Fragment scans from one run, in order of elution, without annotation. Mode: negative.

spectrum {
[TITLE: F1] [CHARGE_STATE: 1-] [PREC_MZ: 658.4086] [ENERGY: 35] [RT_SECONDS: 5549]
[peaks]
206.1837: 282
224.0053: 273
277.2180: 604
358.1794: 278
481.1388: 501
482.4280: 356
483.0735: 550
517.6083: 325
518.4650: 460
518.8477: 499
561.2050: 789
610.5716: 511
612.6530: 904
614.1965: 1000
}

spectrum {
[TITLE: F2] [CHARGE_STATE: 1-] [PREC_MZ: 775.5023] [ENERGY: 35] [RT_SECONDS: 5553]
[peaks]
479.8570: 536
482.4312: 432
487.2737: 387
515.4913: 298
519.2178: 838
520.0906: 398
560.3285: 796
561.2037: 502
563.8391: 630
610.5780: 337
612.6479: 581
614.7466: 1000
677.0309: 484
750.2162: 566
}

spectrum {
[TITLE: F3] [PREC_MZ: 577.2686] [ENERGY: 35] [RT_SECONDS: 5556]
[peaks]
225.0076: 1000
255.8678: 298
258.7783: 324
482.4322: 368
483.0699: 383
516.7275: 232
516.9804: 682
518.1041: 343
518.8412: 481
519.5969: 342
524.2910: 356
560.3350: 543
561.2019: 620
571.0680: 199
}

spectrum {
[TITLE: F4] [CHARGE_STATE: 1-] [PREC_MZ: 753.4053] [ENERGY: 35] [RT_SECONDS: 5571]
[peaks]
277.2177: 315
325.1707: 319
480.1841: 276
516.9780: 617
519.2158: 1000
559.4489: 349
560.3217: 500
561.1980: 400
562.0771: 605
673.2287: 471
675.7586: 576
677.0345: 764
747.0995: 605
750.2120: 482
}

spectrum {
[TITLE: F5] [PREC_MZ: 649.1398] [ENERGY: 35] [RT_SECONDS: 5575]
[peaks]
197.8917: 209
397.4254: 205
417.6946: 241
481.1401: 521
516.7315: 229
519.2159: 1000
538.5823: 209
560.3198: 503
561.1981: 389
563.8383: 492
597.4549: 283
612.6522: 718
614.1866: 372
615.7983: 224
}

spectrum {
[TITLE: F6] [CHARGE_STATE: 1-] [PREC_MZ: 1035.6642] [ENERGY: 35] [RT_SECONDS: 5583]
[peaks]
482.1108: 393
519.2157: 364
561.1957: 368
562.9599: 791
563.8424: 521
610.5772: 361
612.6530: 912
614.7494: 1000
675.7687: 359
690.9597: 646
789.6409: 367
962.2563: 492
964.8456: 716
967.4319: 690
}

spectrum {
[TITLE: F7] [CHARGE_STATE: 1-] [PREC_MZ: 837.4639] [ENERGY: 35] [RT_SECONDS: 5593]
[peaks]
482.4278: 407
519.2172: 1000
519.9592: 352
560.3164: 543
561.2027: 436
562.9593: 700
563.8406: 437
612.6531: 916
614.1840: 777
671.9711: 406
690.9586: 798
747.0997: 799
750.2220: 592
789.6628: 513
}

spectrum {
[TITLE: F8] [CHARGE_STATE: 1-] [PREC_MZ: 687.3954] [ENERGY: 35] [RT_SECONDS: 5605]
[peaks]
480.4968: 284
481.1382: 587
519.2157: 1000
519.9655: 357
539.5112: 297
559.4611: 304
560.3289: 508
610.5735: 472
611.1011: 357
612.6533: 963
613.6982: 347
614.7489: 670
641.4005: 516
675.7554: 334
}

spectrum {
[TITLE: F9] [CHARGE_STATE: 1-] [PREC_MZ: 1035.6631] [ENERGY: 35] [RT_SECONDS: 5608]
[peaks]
425.2300: 399
517.7213: 392
519.2188: 702
560.3284: 594
562.9601: 910
563.8405: 557
612.6513: 789
671.9703: 490
673.2358: 608
690.9463: 550
750.2143: 997
789.6569: 593
847.0927: 588
964.8439: 1000
}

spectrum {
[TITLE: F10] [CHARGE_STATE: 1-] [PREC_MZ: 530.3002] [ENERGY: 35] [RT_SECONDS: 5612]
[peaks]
297.9814: 150
454.5476: 204
454.8741: 213
465.9072: 177
479.9698: 156
516.7371: 323
516.9780: 541
517.3500: 175
517.7198: 1000
518.0886: 248
518.5962: 151
518.8403: 457
519.2161: 915
527.8093: 165
}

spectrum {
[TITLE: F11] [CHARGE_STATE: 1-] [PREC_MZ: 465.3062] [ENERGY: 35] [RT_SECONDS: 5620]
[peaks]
419.3015: 1000
}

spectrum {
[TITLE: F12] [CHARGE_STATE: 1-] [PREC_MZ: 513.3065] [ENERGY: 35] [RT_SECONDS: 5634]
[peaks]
210.8091: 342
285.1845: 416
302.7385: 410
325.1506: 395
410.1492: 481
425.2018: 650
450.1119: 355
450.2286: 384
450.4046: 347
450.5156: 470
460.2729: 576
482.7632: 348
483.0747: 1000
494.4384: 406
}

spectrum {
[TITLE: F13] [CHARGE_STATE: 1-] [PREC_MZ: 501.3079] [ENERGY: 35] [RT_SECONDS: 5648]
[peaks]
188.1079: 354
210.7522: 431
285.8787: 342
360.1368: 679
408.3381: 498
411.2927: 426
421.4245: 580
448.2718: 507
448.5473: 477
480.1760: 567
480.2776: 515
480.5005: 736
482.1043: 667
483.7203: 1000
}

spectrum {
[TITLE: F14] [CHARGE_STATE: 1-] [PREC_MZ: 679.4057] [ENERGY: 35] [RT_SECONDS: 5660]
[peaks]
211.1341: 1000
212.1374: 125
235.0824: 21
249.1863: 924
250.1896: 149
253.0931: 131
415.3221: 33
429.2133: 286
430.2169: 65
447.2240: 584
448.2271: 142
485.2768: 123
486.2791: 31
519.2174: 22
}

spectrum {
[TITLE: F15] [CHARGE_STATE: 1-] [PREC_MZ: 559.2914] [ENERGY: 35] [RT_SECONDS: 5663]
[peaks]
172.1854: 259
271.7243: 287
271.8255: 340
271.8542: 265
303.3690: 402
325.1678: 308
370.8647: 274
438.6670: 292
450.2303: 479
482.1072: 450
517.7214: 1000
520.2216: 283
523.9473: 325
534.2171: 328
}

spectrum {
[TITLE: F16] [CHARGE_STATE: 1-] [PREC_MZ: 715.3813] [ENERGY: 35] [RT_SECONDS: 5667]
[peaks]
229.9516: 118
259.7854: 118
325.1588: 214
481.1440: 150
516.9773: 388
517.7225: 406
518.0908: 113
519.2189: 307
523.0446: 124
528.4779: 140
560.3265: 233
561.2045: 230
671.9587: 160
679.4075: 1000
}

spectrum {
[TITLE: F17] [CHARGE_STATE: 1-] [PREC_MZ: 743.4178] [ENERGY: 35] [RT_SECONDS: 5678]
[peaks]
296.7838: 299
325.1568: 371
450.5055: 334
518.0984: 383
518.8453: 324
519.2145: 477
547.0272: 323
560.0760: 262
560.3224: 575
562.0795: 1000
562.9606: 846
563.8416: 528
610.5779: 363
612.6527: 419
}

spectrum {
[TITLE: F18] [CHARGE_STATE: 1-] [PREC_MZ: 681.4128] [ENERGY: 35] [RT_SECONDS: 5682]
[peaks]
211.1337: 336
249.1861: 613
250.1890: 434
448.2280: 403
480.4962: 349
483.7267: 393
516.9752: 755
517.7214: 485
519.2197: 1000
520.7177: 335
560.3331: 358
563.8428: 377
610.5648: 523
612.6535: 683
}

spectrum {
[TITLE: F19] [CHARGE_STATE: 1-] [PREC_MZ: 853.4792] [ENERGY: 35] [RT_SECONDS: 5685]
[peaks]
483.7275: 318
517.7240: 490
519.2169: 698
520.7205: 315
561.1975: 318
562.9604: 576
563.8393: 549
612.6479: 434
614.7448: 666
673.2372: 352
675.7592: 594
748.6565: 594
750.2172: 731
843.1107: 1000
}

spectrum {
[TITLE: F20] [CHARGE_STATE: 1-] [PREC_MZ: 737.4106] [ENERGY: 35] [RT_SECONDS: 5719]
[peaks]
325.1364: 260
481.1372: 419
516.9784: 708
517.7227: 1000
519.5911: 237
529.4440: 225
562.9589: 490
563.8392: 385
610.5724: 278
614.7485: 784
673.2320: 361
690.9286: 459
693.4099: 530
704.0987: 210
}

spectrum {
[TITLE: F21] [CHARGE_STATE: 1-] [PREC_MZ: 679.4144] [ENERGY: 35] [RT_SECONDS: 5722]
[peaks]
249.0987: 247
249.1863: 694
325.1561: 365
447.2247: 521
480.4984: 482
483.6727: 247
483.7291: 512
517.7196: 1000
518.4757: 407
563.8397: 550
614.7484: 718
615.3897: 238
673.2287: 588
675.7563: 512
}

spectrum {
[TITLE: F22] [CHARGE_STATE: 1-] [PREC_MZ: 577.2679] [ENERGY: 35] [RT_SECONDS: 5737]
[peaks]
225.0074: 1000
251.2652: 244
327.7320: 352
425.1933: 436
449.8554: 322
471.8245: 258
516.9789: 678
517.7240: 647
520.0775: 352
520.3376: 244
520.4171: 291
534.5168: 293
544.1489: 363
549.6201: 294
}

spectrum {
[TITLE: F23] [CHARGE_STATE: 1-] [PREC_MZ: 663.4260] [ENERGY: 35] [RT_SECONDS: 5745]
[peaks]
427.2988: 278
450.5057: 334
481.1379: 481
483.7271: 379
516.9790: 777
517.3526: 224
517.7225: 869
519.2147: 877
560.7715: 366
610.5673: 282
613.1323: 214
613.6951: 542
614.7490: 1000
617.4303: 211
}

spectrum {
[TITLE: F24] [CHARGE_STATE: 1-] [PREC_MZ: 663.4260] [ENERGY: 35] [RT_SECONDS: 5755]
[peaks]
212.9360: 227
370.7749: 193
481.1363: 392
481.7834: 382
483.0751: 181
516.9735: 218
518.8404: 204
519.0492: 172
519.2205: 1000
528.5466: 223
563.8430: 439
610.2606: 186
610.5710: 702
614.1772: 666
}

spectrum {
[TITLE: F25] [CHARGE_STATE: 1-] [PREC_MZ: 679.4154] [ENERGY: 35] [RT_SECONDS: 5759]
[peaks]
277.2176: 1000
278.2206: 427
325.1602: 233
394.8323: 241
482.1016: 237
502.5161: 255
517.7221: 619
561.6442: 227
562.0762: 497
562.9573: 391
612.6543: 465
614.1872: 388
614.7435: 353
673.2240: 312
}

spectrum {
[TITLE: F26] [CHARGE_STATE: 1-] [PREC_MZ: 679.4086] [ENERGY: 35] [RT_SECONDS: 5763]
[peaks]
277.2177: 1000
394.8461: 56
401.1821: 84
419.1919: 88
502.5310: 54
513.3094: 166
516.9742: 113
517.7239: 68
519.2162: 58
562.0778: 138
563.8407: 80
612.6523: 102
614.1978: 104
614.7506: 128
}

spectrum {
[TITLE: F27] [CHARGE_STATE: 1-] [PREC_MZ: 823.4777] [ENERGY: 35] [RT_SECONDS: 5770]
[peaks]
450.5167: 396
483.7281: 403
516.9756: 632
517.7189: 553
518.0920: 369
519.2170: 664
519.5957: 393
559.4521: 401
562.0795: 411
562.9578: 1000
660.3324: 353
747.0944: 727
750.2130: 645
762.5093: 795
}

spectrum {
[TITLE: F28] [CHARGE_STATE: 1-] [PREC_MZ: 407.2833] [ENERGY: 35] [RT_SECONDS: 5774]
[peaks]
329.2520: 41
343.2676: 230
361.2798: 26
389.2552: 1000
}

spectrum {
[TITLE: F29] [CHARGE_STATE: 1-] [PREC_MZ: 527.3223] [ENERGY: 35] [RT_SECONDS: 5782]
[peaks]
325.1619: 332
339.2935: 199
402.0975: 182
444.5430: 179
479.8506: 317
481.1362: 371
482.9683: 157
500.1956: 162
509.1889: 705
517.4749: 166
517.7222: 688
518.4686: 299
519.2172: 1000
520.7194: 337
}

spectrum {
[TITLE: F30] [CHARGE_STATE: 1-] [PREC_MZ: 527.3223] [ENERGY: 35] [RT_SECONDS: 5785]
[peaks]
198.1670: 231
325.1523: 406
338.7491: 203
449.9438: 331
471.9216: 254
481.1367: 499
502.5032: 336
509.6144: 277
516.9783: 755
517.3520: 249
517.7255: 1000
518.0939: 348
518.4739: 403
519.2178: 811
}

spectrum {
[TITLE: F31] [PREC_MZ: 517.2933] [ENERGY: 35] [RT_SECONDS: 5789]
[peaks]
133.9184: 356
199.1424: 272
199.1586: 295
246.8156: 297
274.8900: 295
274.9376: 335
357.1517: 361
417.8701: 385
463.2743: 782
466.9055: 357
467.2509: 297
483.0747: 808
483.7286: 1000
497.0086: 395
}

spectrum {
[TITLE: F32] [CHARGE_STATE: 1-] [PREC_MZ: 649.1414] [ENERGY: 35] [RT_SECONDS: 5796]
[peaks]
482.1077: 408
505.6037: 302
516.9720: 446
517.7246: 500
518.8386: 365
560.3301: 571
562.0795: 976
562.9597: 855
563.8421: 426
605.1467: 384
612.6514: 727
613.6943: 249
614.1542: 717
614.7493: 1000
}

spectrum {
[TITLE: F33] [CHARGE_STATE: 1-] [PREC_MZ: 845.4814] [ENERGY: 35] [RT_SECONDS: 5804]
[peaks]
325.1518: 104
441.1273: 66
517.7202: 128
518.1023: 85
544.4948: 63
562.9592: 255
563.8391: 163
601.9697: 80
614.7495: 253
673.2263: 87
677.0358: 231
699.4484: 1000
747.0978: 120
750.2155: 222
}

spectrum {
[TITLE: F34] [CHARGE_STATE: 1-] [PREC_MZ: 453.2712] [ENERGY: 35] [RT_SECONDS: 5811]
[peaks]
407.2657: 1000
435.2594: 28
}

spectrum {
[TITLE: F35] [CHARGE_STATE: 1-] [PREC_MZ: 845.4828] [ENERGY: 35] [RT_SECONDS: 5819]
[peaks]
517.7201: 51
519.2167: 44
535.4016: 47
552.7466: 29
553.4123: 103
554.4128: 48
562.0765: 55
562.9576: 42
614.7482: 53
675.7629: 29
681.4423: 39
690.9263: 27
699.4484: 1000
700.4528: 380
}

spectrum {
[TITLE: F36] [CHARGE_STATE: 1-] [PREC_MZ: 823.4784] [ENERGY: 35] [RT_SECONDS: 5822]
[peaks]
481.1373: 576
482.4257: 460
483.7282: 462
502.4951: 559
516.9792: 856
519.2184: 714
560.3259: 513
561.1993: 566
562.9597: 1000
612.6515: 780
614.1691: 729
673.2286: 497
750.2120: 700
762.5165: 466
}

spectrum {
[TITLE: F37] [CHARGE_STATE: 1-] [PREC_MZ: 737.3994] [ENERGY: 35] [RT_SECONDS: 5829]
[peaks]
356.4093: 208
385.7845: 240
394.8448: 278
481.1355: 368
481.6721: 206
482.1091: 394
502.5291: 308
517.3534: 360
517.7222: 1000
518.4691: 411
552.7803: 550
561.1992: 673
563.8408: 480
690.9669: 759
}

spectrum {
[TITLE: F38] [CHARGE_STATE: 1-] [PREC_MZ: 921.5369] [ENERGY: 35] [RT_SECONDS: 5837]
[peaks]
479.8528: 69
480.1781: 65
481.1396: 96
482.4258: 64
516.9788: 120
517.7197: 153
519.2196: 158
614.1846: 126
671.9759: 68
673.2241: 80
677.0325: 128
747.0984: 115
750.2120: 141
775.5021: 1000
}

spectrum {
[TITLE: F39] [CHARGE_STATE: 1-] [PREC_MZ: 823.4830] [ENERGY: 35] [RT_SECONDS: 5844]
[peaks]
394.8510: 293
480.1757: 397
480.4977: 434
481.1363: 399
517.7192: 798
518.4645: 362
559.4512: 371
562.0801: 1000
562.9578: 540
613.7004: 296
614.7473: 801
673.2273: 605
690.9769: 505
750.2136: 703
}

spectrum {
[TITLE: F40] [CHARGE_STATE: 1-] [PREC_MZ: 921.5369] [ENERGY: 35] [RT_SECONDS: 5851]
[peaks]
325.1522: 324
481.1403: 296
482.1060: 240
483.7300: 338
516.9799: 537
517.7235: 791
518.8427: 345
519.2169: 708
552.7621: 382
614.1769: 542
614.7497: 456
675.7557: 422
690.9543: 481
775.5018: 1000
}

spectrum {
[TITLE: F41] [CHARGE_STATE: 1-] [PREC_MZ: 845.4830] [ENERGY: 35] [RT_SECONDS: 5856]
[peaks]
483.0789: 21
517.7211: 54
519.2174: 51
535.4006: 31
553.4117: 106
561.2024: 21
562.0747: 34
562.9593: 26
563.8366: 21
614.1904: 38
681.4363: 39
690.9659: 30
699.4485: 1000
750.2137: 27
}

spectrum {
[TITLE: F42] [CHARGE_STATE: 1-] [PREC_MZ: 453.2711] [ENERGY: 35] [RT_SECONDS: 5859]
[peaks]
407.2658: 1000
435.2606: 31
}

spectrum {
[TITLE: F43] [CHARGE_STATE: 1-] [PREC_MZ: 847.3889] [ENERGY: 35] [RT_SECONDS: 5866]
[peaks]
481.1385: 32
482.1078: 28
483.0703: 30
517.7206: 58
554.4124: 84
561.2063: 33
563.8387: 45
614.1760: 28
614.7462: 46
673.2285: 43
682.4445: 49
699.4487: 208
700.4524: 1000
701.4553: 214
}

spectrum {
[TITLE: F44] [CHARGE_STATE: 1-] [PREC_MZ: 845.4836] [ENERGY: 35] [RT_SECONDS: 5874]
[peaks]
481.1450: 38
517.7216: 89
553.4106: 78
560.3267: 30
561.2044: 57
563.8398: 45
614.7440: 51
673.2335: 38
681.4418: 43
690.9809: 36
699.4486: 1000
700.4526: 395
748.6512: 48
843.1163: 72
}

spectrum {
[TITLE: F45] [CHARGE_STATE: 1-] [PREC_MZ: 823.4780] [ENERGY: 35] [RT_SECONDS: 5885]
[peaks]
325.1625: 380
482.1061: 417
517.7230: 512
518.4684: 398
519.2187: 1000
552.7689: 541
561.2005: 546
562.0771: 642
563.8369: 521
614.1874: 846
614.7506: 994
690.9522: 516
748.6531: 681
762.5140: 427
}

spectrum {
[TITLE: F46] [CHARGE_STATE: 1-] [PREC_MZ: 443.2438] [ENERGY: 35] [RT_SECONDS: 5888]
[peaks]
130.9009: 498
143.8501: 586
143.8674: 487
143.9008: 583
157.0158: 479
230.8592: 623
230.8721: 550
284.8420: 508
284.8729: 572
299.9195: 487
303.7365: 485
387.2781: 1000
417.2448: 547
417.3344: 481
}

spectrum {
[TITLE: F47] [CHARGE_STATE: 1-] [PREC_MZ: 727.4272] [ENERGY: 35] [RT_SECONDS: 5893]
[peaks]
481.1453: 388
482.1052: 429
483.7293: 618
517.7232: 1000
518.8459: 344
520.7257: 428
560.3284: 489
562.9593: 951
563.8381: 468
610.5749: 508
614.2131: 625
614.7487: 399
673.2252: 452
690.9470: 323
}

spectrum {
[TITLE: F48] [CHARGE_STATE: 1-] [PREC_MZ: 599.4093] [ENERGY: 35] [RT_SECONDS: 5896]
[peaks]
420.9753: 337
483.7267: 392
499.4266: 254
516.9765: 817
517.7209: 657
518.4646: 447
520.7212: 436
521.5952: 259
521.9291: 285
560.3250: 650
562.0803: 1000
563.3957: 329
563.8434: 615
581.4005: 441
}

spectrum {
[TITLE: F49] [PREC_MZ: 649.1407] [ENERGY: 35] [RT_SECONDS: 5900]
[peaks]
225.0250: 260
251.2461: 259
251.2647: 401
255.2336: 733
293.8742: 297
325.1679: 346
481.1360: 519
482.1053: 543
483.0771: 339
560.7153: 284
561.1996: 656
562.9529: 912
610.5678: 440
614.7449: 1000
}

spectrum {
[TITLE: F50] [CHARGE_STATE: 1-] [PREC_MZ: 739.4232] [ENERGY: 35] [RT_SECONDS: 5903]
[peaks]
481.1375: 357
516.9783: 780
552.7708: 579
560.3283: 577
561.2041: 496
562.9607: 433
563.8419: 473
610.5693: 501
613.6801: 352
614.1886: 756
614.7529: 406
673.2302: 570
690.9591: 591
693.4238: 1000
}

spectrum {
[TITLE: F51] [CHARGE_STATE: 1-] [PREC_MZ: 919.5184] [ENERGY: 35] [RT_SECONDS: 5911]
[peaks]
325.1608: 44
450.5110: 36
485.1687: 35
505.2848: 49
516.9771: 73
517.7225: 100
518.4743: 59
520.2216: 40
610.5748: 38
614.7494: 88
747.1005: 84
750.2180: 65
755.4789: 41
773.4871: 1000
}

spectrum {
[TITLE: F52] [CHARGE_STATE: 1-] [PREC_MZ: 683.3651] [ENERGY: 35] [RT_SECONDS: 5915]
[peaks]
211.1343: 437
251.2023: 658
255.2325: 595
479.8521: 488
516.9780: 781
517.7242: 398
552.7696: 448
559.4552: 463
560.3233: 569
562.9553: 1000
563.8369: 657
610.5745: 540
614.7432: 803
673.2376: 672
}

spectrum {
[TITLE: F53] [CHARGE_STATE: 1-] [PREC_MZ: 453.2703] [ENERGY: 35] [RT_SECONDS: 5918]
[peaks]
407.2658: 1000
435.2606: 32
}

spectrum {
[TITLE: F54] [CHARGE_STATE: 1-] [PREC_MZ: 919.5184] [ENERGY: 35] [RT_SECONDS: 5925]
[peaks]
431.2450: 45
487.2709: 47
505.2813: 72
506.2856: 20
755.4759: 31
773.4854: 1000
774.4883: 447
775.4923: 25
}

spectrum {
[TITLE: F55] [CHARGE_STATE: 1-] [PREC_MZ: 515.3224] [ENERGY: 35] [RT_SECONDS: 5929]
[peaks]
160.1633: 671
162.9547: 491
172.0096: 490
172.0162: 484
182.8674: 511
189.1186: 490
189.2317: 520
228.0906: 563
481.8882: 696
482.1100: 489
482.4218: 877
483.0713: 1000
492.2132: 779
492.3238: 488
}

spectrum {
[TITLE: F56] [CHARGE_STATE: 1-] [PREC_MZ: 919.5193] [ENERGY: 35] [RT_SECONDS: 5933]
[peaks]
480.4931: 33
505.2788: 48
506.2848: 64
517.7231: 42
552.7758: 48
610.5748: 42
614.7477: 53
677.0325: 49
747.0977: 41
773.4861: 161
774.4891: 955
775.4922: 1000
789.6778: 32
843.1086: 76
}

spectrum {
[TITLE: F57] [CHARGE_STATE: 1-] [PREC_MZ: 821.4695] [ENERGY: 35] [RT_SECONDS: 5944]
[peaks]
481.1334: 576
483.7260: 535
516.9799: 835
519.2143: 652
520.3445: 423
552.7463: 541
562.5223: 374
562.9608: 1000
563.8397: 402
613.6954: 414
614.2040: 388
673.2295: 566
690.9459: 642
750.2083: 660
}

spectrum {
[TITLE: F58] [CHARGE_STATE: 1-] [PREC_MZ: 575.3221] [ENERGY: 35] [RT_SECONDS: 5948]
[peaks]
374.7975: 265
483.0750: 329
483.7272: 421
502.5066: 324
516.9782: 870
518.4652: 413
518.8441: 329
519.2197: 446
527.7368: 263
537.3599: 271
552.7684: 446
562.0801: 1000
562.9595: 970
563.8418: 605
}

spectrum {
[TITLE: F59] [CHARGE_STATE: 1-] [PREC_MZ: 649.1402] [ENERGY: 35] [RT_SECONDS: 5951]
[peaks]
394.8221: 291
502.5077: 319
517.7211: 500
518.0922: 523
518.8425: 215
519.2189: 1000
539.9549: 219
552.7527: 651
561.6357: 214
562.0790: 833
566.0975: 204
613.6960: 335
614.1644: 505
614.7461: 343
}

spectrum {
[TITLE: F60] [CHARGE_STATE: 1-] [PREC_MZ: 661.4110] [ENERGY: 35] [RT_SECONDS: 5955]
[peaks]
479.8560: 368
482.1089: 418
483.0771: 359
517.5908: 272
517.7186: 386
518.0950: 455
518.8377: 325
519.2167: 850
552.7514: 660
562.0751: 1000
562.9559: 970
613.6997: 271
614.1722: 521
614.7465: 586
}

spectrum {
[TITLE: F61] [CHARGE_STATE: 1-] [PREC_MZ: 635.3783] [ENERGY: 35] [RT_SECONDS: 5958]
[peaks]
213.0884: 203
479.8526: 322
481.1373: 392
482.1068: 306
483.0750: 319
516.9776: 614
519.2162: 1000
552.7657: 310
553.2965: 198
561.2037: 402
562.0838: 526
562.9562: 296
610.5720: 552
614.1825: 725
}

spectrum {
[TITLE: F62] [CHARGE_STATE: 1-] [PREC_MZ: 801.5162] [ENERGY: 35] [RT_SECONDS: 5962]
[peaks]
481.1360: 445
483.7297: 466
518.4663: 607
518.8404: 512
519.2168: 1000
552.7665: 526
562.0805: 854
562.9585: 973
610.5714: 714
614.7485: 828
671.9659: 456
673.2283: 530
750.2142: 934
789.6494: 465
}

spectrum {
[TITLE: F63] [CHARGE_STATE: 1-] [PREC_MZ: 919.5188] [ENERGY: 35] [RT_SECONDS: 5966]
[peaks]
431.2450: 39
487.2701: 49
505.2811: 79
506.2798: 26
519.2163: 47
560.3260: 25
562.0775: 41
612.6511: 36
614.7481: 41
750.2128: 31
755.4753: 43
773.4853: 1000
774.4883: 438
839.1653: 21
}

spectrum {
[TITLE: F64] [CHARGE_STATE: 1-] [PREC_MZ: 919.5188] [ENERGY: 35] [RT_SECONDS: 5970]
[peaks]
431.2447: 33
487.2712: 39
505.2811: 73
755.4788: 25
773.4854: 1000
774.4883: 403
}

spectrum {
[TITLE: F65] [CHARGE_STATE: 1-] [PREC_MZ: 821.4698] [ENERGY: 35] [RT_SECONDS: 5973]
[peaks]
289.1803: 356
421.2988: 318
482.4321: 323
516.9793: 360
552.7429: 247
561.6436: 249
562.0771: 760
562.9594: 837
612.6573: 420
613.6892: 384
614.7477: 1000
677.0276: 462
690.9194: 402
750.2134: 673
}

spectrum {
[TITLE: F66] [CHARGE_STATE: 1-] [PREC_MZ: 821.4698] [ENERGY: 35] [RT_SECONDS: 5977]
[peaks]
460.2050: 331
480.1626: 307
481.1380: 585
483.0746: 480
519.2168: 753
552.7747: 609
562.0815: 1000
610.5744: 629
613.7019: 432
614.7474: 946
673.2286: 735
677.0364: 710
748.6536: 811
789.6777: 339
}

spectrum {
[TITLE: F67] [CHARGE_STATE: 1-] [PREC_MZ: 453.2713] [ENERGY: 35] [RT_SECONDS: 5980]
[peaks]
407.2657: 1000
435.2612: 30
}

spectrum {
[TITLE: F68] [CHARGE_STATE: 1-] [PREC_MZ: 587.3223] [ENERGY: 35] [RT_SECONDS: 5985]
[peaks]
279.2333: 1000
303.8958: 222
317.8978: 202
480.4943: 282
483.7323: 256
496.8161: 258
518.0927: 247
519.2180: 590
519.5948: 305
552.7749: 284
560.3249: 357
561.1964: 265
561.8050: 198
562.0786: 827
}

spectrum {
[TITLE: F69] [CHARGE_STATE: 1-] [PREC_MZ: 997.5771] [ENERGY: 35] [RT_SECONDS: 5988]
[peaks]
479.8538: 370
482.4242: 305
518.4666: 435
519.2184: 738
560.3309: 502
561.1981: 338
563.8408: 684
610.5743: 465
613.6990: 309
614.1701: 407
748.6596: 410
847.0919: 446
964.8411: 1000
967.4560: 454
}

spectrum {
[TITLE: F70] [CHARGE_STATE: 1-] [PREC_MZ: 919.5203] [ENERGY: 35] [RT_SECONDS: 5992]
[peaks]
479.8545: 40
502.5128: 35
505.2825: 50
506.2856: 45
516.9780: 54
519.2186: 82
552.7667: 41
612.6498: 54
677.0366: 50
750.2097: 56
756.4774: 50
773.4879: 193
774.4894: 1000
775.4921: 240
}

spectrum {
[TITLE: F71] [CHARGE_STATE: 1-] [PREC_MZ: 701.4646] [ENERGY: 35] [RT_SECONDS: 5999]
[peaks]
483.0769: 382
516.9767: 751
518.0916: 418
518.4701: 571
518.8422: 408
519.2174: 1000
552.7639: 327
562.0766: 458
562.9582: 655
610.5682: 401
612.6561: 811
614.7448: 637
677.0325: 661
690.9498: 715
}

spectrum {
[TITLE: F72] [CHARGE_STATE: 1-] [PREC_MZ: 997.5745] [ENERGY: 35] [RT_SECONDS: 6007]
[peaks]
480.1778: 377
517.7211: 385
519.2184: 1000
560.3310: 329
562.0795: 820
562.9601: 759
612.6577: 569
613.7003: 382
614.7450: 415
748.6508: 587
750.2230: 387
789.6353: 397
959.7018: 543
962.2538: 441
}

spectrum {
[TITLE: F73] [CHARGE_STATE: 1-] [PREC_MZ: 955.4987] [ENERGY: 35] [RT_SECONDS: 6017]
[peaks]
325.1561: 540
368.7069: 424
516.9811: 449
519.2173: 558
552.7657: 597
561.1996: 625
562.0811: 1000
612.6543: 910
614.7482: 711
615.8011: 475
677.0328: 860
690.9510: 860
747.1000: 986
789.6503: 596
}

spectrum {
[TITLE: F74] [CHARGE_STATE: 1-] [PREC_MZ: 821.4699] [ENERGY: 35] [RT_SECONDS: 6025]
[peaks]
479.8559: 334
481.1382: 430
482.1042: 263
483.7234: 266
519.2167: 434
552.7552: 377
612.6554: 666
613.7065: 263
614.7462: 679
615.7917: 274
690.9352: 448
748.6620: 435
750.2088: 426
775.4664: 1000
}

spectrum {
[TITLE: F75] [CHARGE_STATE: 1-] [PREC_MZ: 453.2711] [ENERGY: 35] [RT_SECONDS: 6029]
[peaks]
407.2656: 1000
435.2610: 53
}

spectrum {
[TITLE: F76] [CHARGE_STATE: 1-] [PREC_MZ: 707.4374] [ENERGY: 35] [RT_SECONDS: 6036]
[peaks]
277.2171: 1000
479.8532: 606
481.1425: 707
516.9800: 772
518.8361: 625
519.2200: 872
560.3248: 620
562.0778: 799
562.9553: 962
610.5797: 759
612.6545: 859
615.7975: 535
677.0266: 680
690.9403: 931
}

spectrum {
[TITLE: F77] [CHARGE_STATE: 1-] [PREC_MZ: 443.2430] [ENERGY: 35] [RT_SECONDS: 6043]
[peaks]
162.0757: 241
163.8523: 282
170.1387: 304
190.2217: 230
259.1599: 257
263.2300: 426
271.1037: 241
307.1026: 444
310.3340: 222
387.2747: 1000
389.2509: 293
394.8432: 430
404.1503: 240
433.5282: 429
}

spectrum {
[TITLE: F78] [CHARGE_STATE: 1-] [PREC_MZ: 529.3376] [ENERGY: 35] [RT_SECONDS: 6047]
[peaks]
144.1414: 313
274.7791: 615
325.1502: 824
413.3180: 311
431.5143: 440
451.5034: 316
457.3331: 322
482.1090: 795
482.3697: 334
483.7233: 939
518.8386: 1000
519.3384: 327
520.1059: 689
525.0750: 318
}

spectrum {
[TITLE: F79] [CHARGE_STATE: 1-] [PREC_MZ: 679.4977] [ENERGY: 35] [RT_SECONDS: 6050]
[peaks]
434.8857: 253
479.8593: 410
482.1039: 303
502.5225: 466
517.4628: 325
518.4689: 300
520.2280: 446
552.7803: 668
560.3298: 635
562.0822: 494
562.9579: 1000
610.5776: 470
613.7065: 479
615.7964: 477
}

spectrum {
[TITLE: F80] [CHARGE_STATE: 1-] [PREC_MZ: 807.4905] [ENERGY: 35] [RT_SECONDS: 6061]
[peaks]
479.8572: 554
482.1052: 431
518.4752: 405
518.8438: 477
519.2131: 720
552.7800: 551
560.7698: 421
561.1981: 754
562.9607: 684
563.8372: 931
614.7483: 1000
748.6443: 518
760.5042: 480
789.6750: 560
}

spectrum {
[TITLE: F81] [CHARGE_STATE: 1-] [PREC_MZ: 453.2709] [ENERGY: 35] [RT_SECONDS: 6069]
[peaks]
407.2660: 1000
435.2609: 46
}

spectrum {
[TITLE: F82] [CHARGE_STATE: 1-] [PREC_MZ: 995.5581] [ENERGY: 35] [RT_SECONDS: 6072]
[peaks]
482.1060: 442
516.9799: 834
518.4691: 473
552.7656: 587
560.3273: 540
562.0781: 640
610.5730: 732
612.6529: 828
671.9744: 446
747.1030: 884
748.6496: 622
843.1113: 1000
959.6832: 658
962.2659: 822
}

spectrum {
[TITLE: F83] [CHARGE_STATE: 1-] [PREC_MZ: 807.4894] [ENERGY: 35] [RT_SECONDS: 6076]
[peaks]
479.8538: 293
485.2754: 1000
502.5365: 291
511.2893: 387
517.7240: 965
520.7087: 288
552.7826: 607
562.0776: 372
562.9628: 657
563.8386: 577
690.9710: 510
751.7952: 343
761.4926: 947
789.6957: 312
}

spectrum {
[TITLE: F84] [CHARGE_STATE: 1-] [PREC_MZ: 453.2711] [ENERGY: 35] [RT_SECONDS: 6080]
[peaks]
407.2654: 1000
435.2610: 50
}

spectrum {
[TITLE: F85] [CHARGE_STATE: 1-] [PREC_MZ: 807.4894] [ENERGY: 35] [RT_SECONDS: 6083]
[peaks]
327.7151: 430
483.0793: 360
483.7240: 427
517.7222: 1000
519.2195: 810
552.7845: 632
562.0807: 627
562.9595: 720
563.8363: 533
610.5740: 448
612.6528: 546
614.7408: 491
677.0285: 756
747.0961: 677
}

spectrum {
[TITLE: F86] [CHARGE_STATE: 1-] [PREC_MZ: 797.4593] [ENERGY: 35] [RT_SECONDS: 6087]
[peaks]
481.1411: 536
483.0735: 428
502.5157: 422
516.9764: 946
517.5945: 324
518.8467: 409
519.2175: 1000
552.8024: 407
562.9570: 957
612.6546: 996
673.2218: 639
690.9800: 534
747.1049: 809
748.6427: 585
}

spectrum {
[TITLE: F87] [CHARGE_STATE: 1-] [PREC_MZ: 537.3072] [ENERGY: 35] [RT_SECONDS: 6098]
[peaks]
136.9689: 366
307.1013: 446
325.1612: 886
368.3621: 363
368.4394: 353
411.9285: 450
425.2165: 617
425.3755: 438
479.8531: 702
480.2744: 698
480.4977: 676
480.9495: 373
481.1353: 1000
503.4239: 386
}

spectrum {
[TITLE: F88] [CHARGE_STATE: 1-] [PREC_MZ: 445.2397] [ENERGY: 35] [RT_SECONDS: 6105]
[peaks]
150.8878: 601
159.9989: 597
190.9030: 824
190.9117: 673
207.8801: 644
208.2666: 629
211.2209: 694
244.8122: 1000
321.0699: 614
388.7468: 658
407.9773: 733
412.6675: 901
413.0045: 620
426.3407: 696
}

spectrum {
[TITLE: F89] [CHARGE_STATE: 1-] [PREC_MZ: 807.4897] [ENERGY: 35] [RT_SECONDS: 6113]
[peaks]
479.8527: 426
480.4972: 393
481.1369: 523
517.7216: 607
562.5216: 324
562.9583: 1000
563.8360: 710
610.5750: 557
612.6544: 914
613.7053: 372
614.7501: 701
671.9701: 321
673.2360: 557
690.9769: 346
}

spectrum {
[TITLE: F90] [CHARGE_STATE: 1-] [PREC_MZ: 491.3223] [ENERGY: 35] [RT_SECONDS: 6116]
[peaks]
128.1615: 300
128.1692: 477
152.1504: 356
155.8758: 359
235.9714: 348
243.7418: 361
317.6634: 361
329.3979: 322
384.8239: 333
403.1496: 394
428.2736: 295
481.1397: 1000
482.4362: 428
482.7558: 433
}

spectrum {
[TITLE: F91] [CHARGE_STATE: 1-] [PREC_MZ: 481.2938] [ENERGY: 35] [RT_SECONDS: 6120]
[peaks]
134.8381: 568
134.8556: 604
314.8700: 627
347.4062: 760
396.0285: 755
396.1024: 696
400.4884: 553
450.1867: 663
450.5115: 726
450.7867: 862
469.8175: 1000
477.0530: 567
479.3904: 620
479.5679: 824
}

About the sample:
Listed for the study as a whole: Petroselinum crispum, blank sample
Acquired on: LTQ-FT (Thermo Fisher Scientific)
This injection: treatment: cultivation shelf grown; organism: Petroselinum crispum; cultivar: Paramount
Project: LC-MS analysis of parsley
